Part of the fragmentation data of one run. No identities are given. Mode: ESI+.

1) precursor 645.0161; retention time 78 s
[116.071, 734]
[117.057, 354]
[126.054, 506]
[127.040, 910]
[138.057, 394]
[145.049, 721]
[168.066, 340]
[186.074, 409]
[201.124, 637]
[204.083, 806]
[227.105, 416]
[305.082, 345]
[364.108, 582]
[645.017, 999]

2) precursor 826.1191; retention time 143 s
[126.056, 60]
[138.047, 52]
[168.068, 71]
[186.074, 62]
[188.069, 729]
[189.075, 79]
[204.091, 120]
[205.095, 354]
[261.080, 55]
[384.122, 55]
[447.192, 48]
[622.031, 999]
[623.027, 66]
[624.047, 69]

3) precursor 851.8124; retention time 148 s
[168.063, 113]
[186.076, 94]
[197.044, 75]
[204.086, 501]
[214.080, 75]
[229.153, 286]
[274.091, 999]
[275.093, 140]
[292.102, 459]
[351.089, 71]
[366.141, 432]
[367.147, 130]
[528.203, 94]
[657.229, 112]

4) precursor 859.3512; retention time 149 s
[127.040, 176]
[145.047, 206]
[163.059, 807]
[168.067, 249]
[173.093, 426]
[204.087, 999]
[205.090, 151]
[274.094, 176]
[292.096, 235]
[366.141, 527]
[454.217, 161]
[528.188, 208]
[704.352, 598]
[705.340, 179]

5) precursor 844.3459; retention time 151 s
[145.050, 144]
[163.060, 329]
[173.091, 271]
[186.076, 182]
[204.086, 999]
[274.139, 92]
[295.098, 109]
[325.121, 86]
[366.139, 477]
[501.261, 91]
[528.192, 104]
[532.264, 90]
[704.342, 416]
[705.357, 159]

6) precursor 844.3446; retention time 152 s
[163.059, 438]
[168.064, 107]
[173.094, 207]
[204.087, 999]
[205.089, 130]
[295.105, 136]
[325.115, 137]
[366.142, 436]
[454.213, 107]
[501.261, 117]
[528.195, 120]
[532.256, 126]
[704.346, 463]
[705.342, 149]

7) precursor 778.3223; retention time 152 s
[126.052, 72]
[138.054, 123]
[145.051, 122]
[163.059, 395]
[168.065, 133]
[173.091, 441]
[204.086, 999]
[205.087, 127]
[274.137, 118]
[325.112, 80]
[366.144, 157]
[532.265, 115]
[704.342, 317]
[705.351, 98]

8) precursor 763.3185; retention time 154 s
[138.054, 74]
[163.058, 227]
[168.066, 93]
[173.090, 311]
[204.085, 999]
[205.093, 79]
[274.141, 109]
[295.102, 64]
[366.138, 276]
[431.213, 69]
[501.266, 111]
[532.261, 119]
[704.349, 362]
[705.348, 89]

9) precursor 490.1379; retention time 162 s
[106.071, 106]
[125.022, 76]
[133.061, 170]
[143.059, 134]
[146.058, 145]
[161.059, 999]
[162.059, 150]
[163.085, 80]
[166.052, 89]
[193.084, 511]
[194.094, 85]
[217.091, 80]
[265.124, 81]
[274.111, 75]

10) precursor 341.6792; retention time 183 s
[86.099, 158]
[110.073, 999]
[111.074, 98]
[126.059, 74]
[179.067, 87]
[181.109, 95]
[207.079, 100]
[212.092, 95]
[221.102, 91]
[235.079, 77]
[253.094, 151]
[267.112, 180]
[306.119, 162]
[324.130, 187]

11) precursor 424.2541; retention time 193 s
[81.048, 75]
[86.100, 77]
[120.084, 160]
[123.055, 999]
[132.077, 88]
[162.057, 121]
[164.070, 82]
[177.055, 100]
[197.121, 70]
[198.089, 99]
[199.078, 67]
[199.183, 75]
[208.143, 109]
[309.077, 150]

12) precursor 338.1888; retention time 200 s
[110.069, 65]
[114.097, 51]
[130.070, 68]
[132.080, 58]
[145.028, 63]
[147.046, 96]
[175.039, 298]
[177.052, 192]
[178.059, 78]
[195.111, 58]
[197.123, 43]
[207.065, 999]
[208.068, 134]
[253.177, 49]

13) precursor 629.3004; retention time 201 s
[116.071, 130]
[156.072, 59]
[187.103, 36]
[213.124, 999]
[214.124, 177]
[310.175, 71]
[341.177, 48]
[347.139, 72]
[399.151, 37]
[446.193, 42]
[455.224, 47]
[456.213, 44]
[472.219, 44]
[626.308, 64]

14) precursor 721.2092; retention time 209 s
[162.055, 999]
[163.056, 171]
[177.060, 115]
[190.049, 815]
[191.047, 115]
[208.059, 522]
[209.061, 245]
[262.079, 95]
[270.072, 108]
[298.067, 154]
[316.079, 161]
[334.097, 101]
[352.102, 180]
[478.136, 125]

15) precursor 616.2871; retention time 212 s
[116.066, 50]
[145.029, 178]
[147.042, 71]
[163.038, 56]
[177.053, 999]
[178.058, 170]
[213.124, 52]
[234.133, 61]
[248.126, 54]
[265.152, 54]
[326.174, 54]
[416.211, 57]
[441.191, 74]
[562.260, 66]

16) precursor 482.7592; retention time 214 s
[86.097, 102]
[156.077, 80]
[175.117, 94]
[177.056, 97]
[184.072, 65]
[187.109, 62]
[187.143, 999]
[188.147, 137]
[209.081, 242]
[210.083, 86]
[214.095, 67]
[215.137, 403]
[321.153, 107]
[425.220, 172]

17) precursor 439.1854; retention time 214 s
[104.106, 234]
[136.074, 153]
[145.023, 149]
[147.042, 183]
[177.054, 134]
[184.073, 586]
[201.054, 920]
[202.058, 185]
[220.139, 134]
[256.065, 304]
[291.064, 210]
[298.117, 144]
[323.089, 999]
[324.088, 316]

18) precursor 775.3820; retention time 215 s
[160.044, 93]
[186.123, 983]
[207.065, 84]
[214.119, 999]
[215.119, 119]
[243.133, 96]
[299.205, 100]
[305.180, 152]
[327.203, 562]
[328.205, 91]
[420.209, 147]
[454.232, 87]
[456.241, 304]
[775.390, 162]

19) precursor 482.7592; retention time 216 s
[142.122, 121]
[163.036, 179]
[177.054, 895]
[181.085, 143]
[187.142, 961]
[188.146, 168]
[209.079, 226]
[215.138, 203]
[220.094, 384]
[226.118, 178]
[291.166, 189]
[308.196, 999]
[309.199, 142]
[322.210, 557]

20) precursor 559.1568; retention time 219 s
[97.029, 28]
[127.026, 25]
[146.058, 48]
[162.016, 28]
[162.055, 999]
[163.057, 130]
[177.055, 52]
[190.051, 355]
[192.050, 34]
[208.058, 162]
[251.139, 45]
[262.070, 32]
[316.078, 31]
[333.125, 26]

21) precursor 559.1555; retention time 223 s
[109.029, 27]
[127.040, 29]
[162.055, 999]
[163.058, 89]
[164.063, 27]
[177.056, 40]
[190.051, 273]
[191.051, 32]
[208.059, 207]
[209.061, 30]
[270.076, 29]
[334.089, 25]
[377.279, 33]
[557.256, 30]

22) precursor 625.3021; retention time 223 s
[120.083, 35]
[187.108, 118]
[222.100, 62]
[291.939, 34]
[301.072, 96]
[331.953, 43]
[413.978, 40]
[475.999, 39]
[477.985, 104]
[540.004, 170]
[541.009, 45]
[558.012, 66]
[622.029, 999]
[623.029, 413]

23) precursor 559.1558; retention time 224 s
[97.028, 41]
[109.029, 75]
[119.084, 38]
[147.046, 39]
[162.055, 999]
[163.057, 178]
[177.050, 135]
[190.048, 431]
[191.054, 51]
[199.075, 37]
[208.059, 51]
[209.062, 37]
[262.078, 66]
[293.145, 49]

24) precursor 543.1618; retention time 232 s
[130.140, 63]
[146.060, 999]
[147.043, 58]
[147.065, 117]
[162.054, 147]
[174.053, 113]
[177.054, 77]
[190.048, 48]
[191.062, 64]
[192.071, 121]
[208.062, 51]
[263.150, 37]
[320.201, 49]
[376.234, 41]

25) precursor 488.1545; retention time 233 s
[120.086, 86]
[145.028, 99]
[146.060, 999]
[147.064, 91]
[162.060, 67]
[166.050, 99]
[174.054, 214]
[177.056, 215]
[192.066, 65]
[197.074, 108]
[217.135, 162]
[245.128, 78]
[280.127, 64]
[377.181, 74]

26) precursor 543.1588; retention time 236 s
[146.060, 999]
[147.063, 160]
[162.053, 131]
[174.055, 262]
[175.054, 75]
[177.055, 78]
[190.055, 75]
[191.050, 49]
[192.066, 137]
[193.069, 65]
[208.057, 76]
[213.123, 36]
[268.083, 37]
[274.067, 38]

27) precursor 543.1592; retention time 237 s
[87.048, 33]
[109.029, 90]
[127.039, 37]
[146.060, 999]
[147.065, 64]
[151.077, 45]
[162.050, 178]
[174.055, 188]
[175.058, 81]
[190.049, 42]
[192.064, 188]
[208.062, 105]
[248.131, 33]
[267.166, 43]

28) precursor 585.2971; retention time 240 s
[116.072, 72]
[120.084, 67]
[122.061, 74]
[126.054, 93]
[138.056, 215]
[166.050, 999]
[167.052, 76]
[177.056, 112]
[181.100, 112]
[251.138, 73]
[263.138, 82]
[295.165, 250]
[297.154, 120]
[585.291, 205]

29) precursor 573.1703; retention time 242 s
[120.080, 66]
[151.072, 55]
[162.054, 999]
[163.057, 150]
[175.040, 182]
[177.054, 124]
[184.068, 59]
[190.048, 294]
[193.109, 70]
[207.065, 453]
[208.057, 187]
[213.121, 82]
[256.173, 66]
[263.141, 65]

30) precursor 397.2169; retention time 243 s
[119.052, 144]
[147.046, 999]
[163.039, 603]
[163.067, 126]
[175.121, 113]
[202.120, 104]
[218.119, 237]
[229.184, 125]
[234.111, 140]
[235.142, 584]
[251.144, 218]
[342.236, 124]
[360.252, 134]
[377.277, 130]

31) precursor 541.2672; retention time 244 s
[86.097, 107]
[116.073, 109]
[122.063, 97]
[138.055, 273]
[144.101, 328]
[163.055, 133]
[166.049, 651]
[249.159, 135]
[251.138, 999]
[252.140, 259]
[273.123, 137]
[279.131, 104]
[444.211, 138]
[541.268, 478]

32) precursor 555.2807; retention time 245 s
[101.072, 41]
[120.082, 40]
[136.039, 999]
[137.043, 100]
[146.058, 104]
[148.005, 36]
[170.051, 34]
[176.073, 36]
[215.137, 84]
[221.128, 60]
[265.155, 212]
[294.142, 36]
[344.174, 36]
[511.257, 70]

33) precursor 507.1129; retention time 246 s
[116.069, 69]
[120.080, 157]
[123.122, 73]
[159.091, 57]
[177.051, 73]
[203.088, 54]
[205.090, 53]
[213.120, 65]
[215.143, 51]
[315.050, 141]
[316.056, 125]
[331.079, 999]
[332.082, 216]
[333.090, 57]

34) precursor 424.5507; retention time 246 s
[145.028, 161]
[163.039, 157]
[177.055, 999]
[248.132, 42]
[251.140, 74]
[265.154, 196]

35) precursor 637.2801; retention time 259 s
[116.068, 126]
[137.059, 120]
[145.028, 108]
[146.059, 81]
[147.045, 80]
[162.064, 134]
[177.053, 999]
[178.060, 135]
[190.054, 82]
[207.061, 183]
[218.118, 108]
[337.253, 87]
[377.221, 93]
[462.274, 199]

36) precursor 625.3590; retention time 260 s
[207.066, 32]
[331.947, 46]
[351.962, 68]
[393.973, 59]
[413.981, 47]
[415.978, 39]
[455.990, 34]
[475.992, 38]
[477.990, 87]
[540.007, 176]
[541.015, 75]
[558.009, 81]
[622.028, 999]
[623.032, 466]

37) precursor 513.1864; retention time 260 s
[126.020, 87]
[145.028, 186]
[159.117, 55]
[177.055, 999]
[178.058, 118]
[199.149, 37]
[208.062, 101]
[209.131, 64]
[213.163, 44]
[227.147, 48]
[227.176, 56]
[319.242, 48]
[337.253, 127]
[462.264, 139]

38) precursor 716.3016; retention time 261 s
[116.072, 71]
[131.087, 65]
[177.055, 201]
[207.068, 115]
[215.136, 86]
[263.145, 94]
[268.085, 86]
[374.237, 76]
[413.267, 81]
[423.128, 65]
[536.235, 78]
[538.282, 83]
[554.247, 203]
[716.297, 999]

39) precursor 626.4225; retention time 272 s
[162.054, 105]
[174.058, 102]
[175.048, 134]
[177.053, 169]
[181.048, 112]
[191.071, 278]
[209.084, 154]
[341.191, 134]
[479.012, 117]
[540.006, 110]
[559.034, 135]
[623.029, 999]
[624.034, 325]
[626.421, 161]

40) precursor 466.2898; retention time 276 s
[110.071, 122]
[116.072, 95]
[136.062, 138]
[137.063, 101]
[147.119, 169]
[156.074, 180]
[177.057, 207]
[177.087, 111]
[208.065, 95]
[244.167, 180]
[293.180, 108]
[420.289, 158]
[464.289, 150]
[466.289, 999]

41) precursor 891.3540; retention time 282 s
[162.048, 137]
[177.054, 999]
[178.059, 210]
[181.049, 119]
[190.047, 224]
[207.063, 115]
[208.054, 103]
[235.097, 110]
[291.135, 756]
[381.131, 130]
[387.141, 125]
[415.135, 117]
[439.182, 154]
[579.202, 155]

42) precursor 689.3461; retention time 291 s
[126.023, 437]
[146.063, 457]
[174.053, 439]
[184.075, 146]
[192.064, 999]
[193.069, 71]
[263.141, 72]
[287.149, 69]
[319.238, 99]
[337.253, 236]
[462.260, 137]
[463.269, 122]
[480.238, 72]
[480.271, 146]

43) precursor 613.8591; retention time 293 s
[145.028, 114]
[177.054, 999]
[217.078, 152]
[232.142, 225]
[245.075, 359]
[316.113, 469]
[317.116, 125]
[346.222, 133]
[359.190, 114]
[387.190, 126]
[429.204, 160]
[439.186, 421]
[440.193, 232]
[458.301, 138]

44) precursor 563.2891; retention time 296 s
[116.071, 280]
[120.082, 87]
[124.110, 82]
[181.134, 355]
[209.130, 222]
[225.158, 999]
[226.161, 98]
[229.138, 99]
[253.153, 414]
[254.157, 83]
[263.137, 419]
[273.164, 243]
[274.163, 106]
[301.164, 105]

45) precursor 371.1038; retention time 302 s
[134.061, 49]
[135.077, 54]
[159.021, 70]
[166.055, 50]
[180.064, 50]
[182.060, 136]
[194.062, 80]
[200.200, 73]
[201.057, 43]
[216.012, 61]
[227.958, 54]
[228.048, 999]
[229.046, 107]
[230.040, 53]

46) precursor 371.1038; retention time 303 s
[93.067, 62]
[116.071, 130]
[142.076, 47]
[147.030, 47]
[166.097, 49]
[181.008, 47]
[182.061, 98]
[194.061, 146]
[198.189, 46]
[216.180, 43]
[227.944, 43]
[228.047, 999]
[229.052, 220]
[233.064, 50]

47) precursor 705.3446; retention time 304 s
[146.061, 98]
[151.071, 114]
[185.081, 92]
[208.062, 369]
[215.137, 220]
[228.047, 96]
[263.138, 233]
[337.256, 405]
[413.279, 90]
[462.269, 999]
[463.271, 326]
[530.260, 193]
[531.241, 87]
[669.320, 90]

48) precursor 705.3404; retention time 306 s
[148.002, 164]
[177.053, 142]
[187.146, 166]
[208.060, 592]
[215.142, 413]
[227.141, 242]
[228.046, 267]
[263.136, 191]
[319.244, 277]
[337.254, 518]
[338.254, 196]
[462.263, 999]
[463.267, 231]
[530.253, 379]

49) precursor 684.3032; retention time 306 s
[126.023, 426]
[151.075, 999]
[175.073, 176]
[175.113, 122]
[177.126, 148]
[191.105, 707]
[205.122, 197]
[234.076, 347]
[287.194, 173]
[290.142, 162]
[291.083, 115]
[358.205, 344]
[508.269, 311]
[509.274, 138]

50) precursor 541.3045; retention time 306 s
[116.072, 174]
[120.083, 128]
[138.092, 752]
[140.108, 244]
[150.088, 154]
[235.144, 272]
[251.175, 999]
[252.180, 162]
[263.146, 276]
[279.168, 499]
[280.173, 138]
[439.304, 251]
[457.310, 200]
[505.326, 162]

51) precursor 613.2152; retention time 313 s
[117.038, 66]
[145.029, 163]
[153.088, 71]
[163.103, 83]
[177.054, 999]
[211.074, 61]
[241.137, 94]
[323.099, 66]
[341.186, 69]
[378.095, 67]
[420.134, 80]
[421.148, 91]
[437.168, 223]
[438.180, 65]

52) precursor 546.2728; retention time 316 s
[85.032, 151]
[123.045, 540]
[137.057, 80]
[144.098, 113]
[147.043, 93]
[259.175, 97]
[277.214, 165]
[301.222, 67]
[305.177, 83]
[305.210, 888]
[306.214, 211]
[407.248, 144]
[466.313, 999]
[467.316, 320]

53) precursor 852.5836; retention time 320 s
[116.073, 42]
[181.050, 40]
[192.068, 37]
[273.189, 44]
[359.234, 43]
[361.284, 700]
[362.290, 75]
[363.290, 87]
[365.310, 164]
[379.293, 999]
[380.256, 62]
[380.299, 260]
[381.298, 87]
[496.318, 40]

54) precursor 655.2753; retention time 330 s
[99.082, 97]
[165.091, 149]
[201.160, 58]
[222.092, 58]
[328.220, 62]
[369.200, 64]
[383.331, 89]
[409.348, 68]
[445.318, 60]
[461.269, 64]
[480.282, 58]
[639.375, 70]
[639.437, 57]
[655.276, 999]

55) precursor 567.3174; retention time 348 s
[116.070, 61]
[123.079, 39]
[151.076, 165]
[163.139, 55]
[177.090, 91]
[193.164, 50]
[198.091, 556]
[203.110, 49]
[226.086, 999]
[227.092, 113]
[228.093, 39]
[229.155, 45]
[339.185, 41]
[340.181, 58]

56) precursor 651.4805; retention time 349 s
[151.076, 46]
[152.108, 30]
[161.130, 38]
[177.122, 43]
[191.105, 44]
[231.170, 31]
[327.158, 34]
[335.213, 142]
[337.234, 999]
[338.185, 39]
[338.234, 136]
[360.274, 31]
[439.360, 66]
[622.033, 30]

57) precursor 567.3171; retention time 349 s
[86.098, 123]
[167.070, 78]
[170.102, 74]
[177.056, 80]
[198.090, 796]
[199.089, 120]
[219.097, 67]
[226.086, 999]
[227.088, 197]
[279.196, 67]
[299.137, 94]
[339.174, 77]
[565.315, 68]
[565.353, 66]

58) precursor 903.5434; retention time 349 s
[162.069, 65]
[171.104, 59]
[215.155, 57]
[217.132, 55]
[261.168, 54]
[342.175, 61]
[367.183, 56]
[381.320, 57]
[495.318, 69]
[531.281, 61]
[589.296, 999]
[590.302, 418]
[591.327, 108]
[652.369, 57]

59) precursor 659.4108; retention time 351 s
[95.086, 90]
[126.027, 53]
[149.097, 54]
[161.134, 109]
[165.089, 88]
[187.106, 65]
[199.024, 75]
[199.127, 59]
[206.126, 68]
[310.236, 57]
[317.227, 60]
[481.318, 109]
[485.317, 62]
[659.412, 999]

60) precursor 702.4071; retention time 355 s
[158.114, 26]
[229.158, 76]
[230.154, 27]
[243.147, 53]
[287.173, 122]
[315.169, 36]
[316.171, 29]
[333.180, 999]
[334.181, 280]
[361.166, 36]
[430.230, 31]
[474.259, 99]
[475.270, 48]
[587.342, 27]

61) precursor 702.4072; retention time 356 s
[174.094, 39]
[199.179, 36]
[213.129, 33]
[229.155, 60]
[287.175, 134]
[288.174, 46]
[333.181, 999]
[334.186, 255]
[335.192, 44]
[402.246, 47]
[446.263, 45]
[474.257, 68]
[475.256, 32]
[587.338, 70]

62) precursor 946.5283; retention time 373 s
[229.155, 521]
[263.139, 999]
[315.172, 556]
[412.222, 516]
[428.254, 379]
[462.237, 724]
[525.306, 488]
[541.338, 414]
[569.333, 457]
[577.302, 732]
[578.306, 280]
[603.317, 318]
[716.405, 558]
[831.466, 479]

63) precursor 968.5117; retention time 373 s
[115.042, 57]
[133.062, 77]
[135.091, 60]
[173.114, 52]
[187.109, 50]
[263.242, 55]
[352.100, 51]
[353.096, 53]
[368.272, 55]
[401.271, 61]
[706.385, 54]
[857.367, 53]
[924.497, 104]
[968.518, 999]

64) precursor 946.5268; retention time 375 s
[229.153, 519]
[263.139, 999]
[315.165, 364]
[384.231, 368]
[412.224, 690]
[428.252, 435]
[462.237, 856]
[525.308, 396]
[541.333, 375]
[569.331, 847]
[577.300, 841]
[578.305, 338]
[716.403, 715]
[831.457, 706]

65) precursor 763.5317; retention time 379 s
[97.059, 22]
[141.018, 20]
[165.088, 21]
[195.133, 23]
[244.135, 24]
[267.154, 20]
[391.193, 26]
[391.244, 102]
[392.242, 40]
[393.260, 999]
[394.259, 168]
[395.271, 25]
[453.108, 25]
[550.252, 24]

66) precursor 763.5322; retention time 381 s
[145.049, 38]
[164.932, 42]
[216.168, 39]
[245.114, 45]
[391.197, 49]
[391.243, 178]
[393.197, 58]
[393.264, 999]
[394.262, 434]
[475.184, 38]
[529.282, 38]
[530.354, 38]
[543.259, 58]
[664.746, 38]

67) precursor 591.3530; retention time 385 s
[116.071, 112]
[129.097, 82]
[148.006, 85]
[165.091, 113]
[177.055, 114]
[188.145, 265]
[189.147, 99]
[222.128, 570]
[229.147, 110]
[255.213, 86]
[335.212, 999]
[336.215, 325]
[363.198, 168]
[364.209, 83]

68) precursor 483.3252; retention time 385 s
[84.080, 72]
[85.029, 52]
[86.095, 103]
[104.110, 425]
[105.113, 93]
[110.069, 50]
[125.001, 140]
[125.060, 46]
[184.073, 999]
[185.080, 59]
[186.079, 78]
[188.092, 72]
[308.294, 269]
[309.290, 97]

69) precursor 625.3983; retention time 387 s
[151.075, 129]
[165.091, 49]
[191.101, 62]
[287.948, 44]
[331.949, 63]
[413.977, 46]
[475.998, 46]
[477.997, 77]
[539.994, 156]
[541.003, 80]
[558.014, 100]
[621.957, 53]
[622.031, 999]
[623.032, 371]

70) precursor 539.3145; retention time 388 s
[104.107, 371]
[105.109, 28]
[146.980, 65]
[337.273, 45]
[483.247, 999]
[484.248, 61]
[502.334, 28]

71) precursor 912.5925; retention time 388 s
[104.109, 167]
[184.058, 22]
[483.246, 178]
[484.251, 45]
[520.341, 46]
[542.320, 999]
[543.321, 224]
[544.322, 30]

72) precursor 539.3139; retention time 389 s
[104.108, 615]
[123.044, 69]
[141.022, 59]
[146.982, 76]
[147.044, 48]
[165.091, 37]
[333.245, 70]
[337.272, 80]
[347.289, 37]
[365.304, 70]
[483.168, 29]
[483.249, 999]
[484.251, 133]
[502.336, 51]

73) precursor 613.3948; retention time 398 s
[123.044, 641]
[137.059, 395]
[149.061, 165]
[151.076, 999]
[163.075, 150]
[175.075, 397]
[177.092, 214]
[191.106, 424]
[205.122, 239]
[217.088, 265]
[247.099, 179]
[291.084, 291]
[401.329, 173]
[419.350, 263]

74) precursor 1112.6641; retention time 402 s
[104.107, 68]
[184.070, 23]
[460.253, 21]
[478.325, 35]
[496.278, 48]
[496.340, 999]
[497.347, 229]
[498.345, 65]
[518.326, 125]
[519.323, 55]
[520.331, 32]

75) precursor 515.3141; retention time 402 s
[86.099, 43]
[104.107, 676]
[105.110, 30]
[146.983, 133]
[313.273, 67]
[459.180, 30]
[459.248, 999]
[460.249, 90]

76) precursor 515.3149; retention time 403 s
[86.098, 53]
[104.107, 420]
[146.984, 96]
[304.159, 20]
[313.273, 93]
[340.289, 22]
[459.248, 999]
[460.252, 59]
[478.344, 24]
[513.348, 21]

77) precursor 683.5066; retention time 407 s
[101.072, 28]
[107.088, 24]
[111.117, 23]
[120.082, 26]
[140.074, 26]
[175.089, 22]
[186.154, 22]
[205.158, 24]
[251.087, 22]
[337.233, 30]
[355.244, 49]
[369.246, 22]
[393.264, 25]
[683.507, 999]

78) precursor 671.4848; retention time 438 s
[151.075, 23]
[319.151, 23]
[319.223, 999]
[320.228, 144]
[321.212, 22]
[321.241, 23]
[375.246, 398]
[376.253, 107]

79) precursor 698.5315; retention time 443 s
[165.086, 39]
[173.116, 20]
[277.226, 21]
[306.251, 20]
[306.284, 25]
[346.216, 37]
[346.270, 999]
[347.222, 115]
[347.278, 207]
[348.223, 38]
[349.230, 27]
[375.200, 21]
[375.248, 179]
[376.246, 44]

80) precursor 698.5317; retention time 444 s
[191.124, 40]
[240.150, 34]
[346.272, 999]
[347.219, 462]
[347.273, 161]
[348.222, 160]
[348.279, 48]
[349.225, 36]
[355.209, 37]
[375.247, 373]
[376.256, 54]
[554.432, 48]
[555.437, 33]
[695.519, 33]

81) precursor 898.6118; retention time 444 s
[98.064, 46]
[104.107, 283]
[228.074, 49]
[247.118, 54]
[258.101, 45]
[307.187, 45]
[331.232, 46]
[346.258, 51]
[483.214, 42]
[487.288, 136]
[546.265, 100]
[546.347, 999]
[547.356, 209]
[548.380, 43]

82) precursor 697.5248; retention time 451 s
[138.053, 30]
[148.006, 29]
[187.065, 36]
[191.127, 31]
[225.106, 34]
[255.150, 38]
[317.146, 33]
[486.287, 43]
[694.441, 37]
[697.520, 999]

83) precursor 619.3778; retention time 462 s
[93.074, 173]
[165.091, 252]
[199.025, 393]
[211.151, 175]
[331.952, 211]
[393.990, 193]
[441.332, 281]
[443.310, 345]
[455.990, 227]
[457.971, 206]
[476.001, 393]
[477.988, 470]
[540.005, 999]
[558.007, 454]

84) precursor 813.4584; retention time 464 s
[154.131, 65]
[159.097, 75]
[295.028, 61]
[333.162, 60]
[337.274, 95]
[375.256, 106]
[377.269, 999]
[378.273, 228]
[379.270, 69]
[387.153, 71]
[399.121, 86]
[413.132, 80]
[458.257, 60]
[459.319, 144]

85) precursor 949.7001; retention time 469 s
[135.118, 92]
[141.020, 71]
[189.163, 91]
[203.184, 58]
[243.215, 53]
[245.231, 147]
[263.242, 212]
[301.284, 52]
[337.275, 134]
[338.278, 53]
[377.263, 89]
[383.366, 999]
[384.370, 238]
[401.376, 126]

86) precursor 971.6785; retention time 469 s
[199.021, 999]
[263.232, 90]
[321.202, 60]
[337.284, 74]
[377.265, 439]
[378.264, 123]
[381.148, 60]
[459.395, 99]
[460.385, 93]
[463.018, 69]
[613.400, 72]
[617.399, 667]
[618.407, 341]
[619.405, 93]

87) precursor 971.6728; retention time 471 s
[123.108, 55]
[135.081, 56]
[149.131, 56]
[181.007, 84]
[199.022, 402]
[377.267, 999]
[378.270, 210]
[617.331, 55]
[617.408, 244]
[618.403, 183]
[664.234, 60]
[967.784, 57]

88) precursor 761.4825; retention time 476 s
[89.061, 54]
[127.076, 43]
[138.100, 63]
[184.074, 296]
[185.077, 72]
[279.245, 41]
[305.055, 54]
[316.185, 48]
[405.195, 39]
[450.306, 47]
[600.419, 45]
[717.455, 50]
[759.431, 57]
[761.484, 999]

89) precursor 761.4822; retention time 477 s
[86.096, 34]
[184.072, 283]
[283.175, 23]
[333.245, 35]
[396.085, 26]
[618.411, 36]
[646.408, 26]
[664.431, 77]
[665.418, 31]
[717.458, 48]
[718.454, 24]
[743.476, 32]
[744.453, 26]
[761.482, 999]

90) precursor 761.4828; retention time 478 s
[144.090, 36]
[184.077, 229]
[239.141, 34]
[277.220, 30]
[308.212, 37]
[313.231, 29]
[348.280, 29]
[383.203, 32]
[517.367, 41]
[666.417, 40]
[721.450, 30]
[743.477, 33]
[761.487, 999]

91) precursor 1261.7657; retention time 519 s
[204.086, 137]
[366.139, 999]
[367.141, 194]
[528.191, 26]
[572.523, 58]
[573.516, 27]

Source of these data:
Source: Mus musculus
Mass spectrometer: maXis
Preparation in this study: Fecal extracts analysed by LC-MS/MS on a maXis qTOF instrument; solvent blanks were run between samples.
Method: maXis qTOF, LC-MS/MS
Material: feces
Treatment: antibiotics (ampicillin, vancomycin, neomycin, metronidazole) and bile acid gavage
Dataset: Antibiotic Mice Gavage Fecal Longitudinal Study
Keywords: Bile Acids, Gavage Mice, Fecal Longitudinal
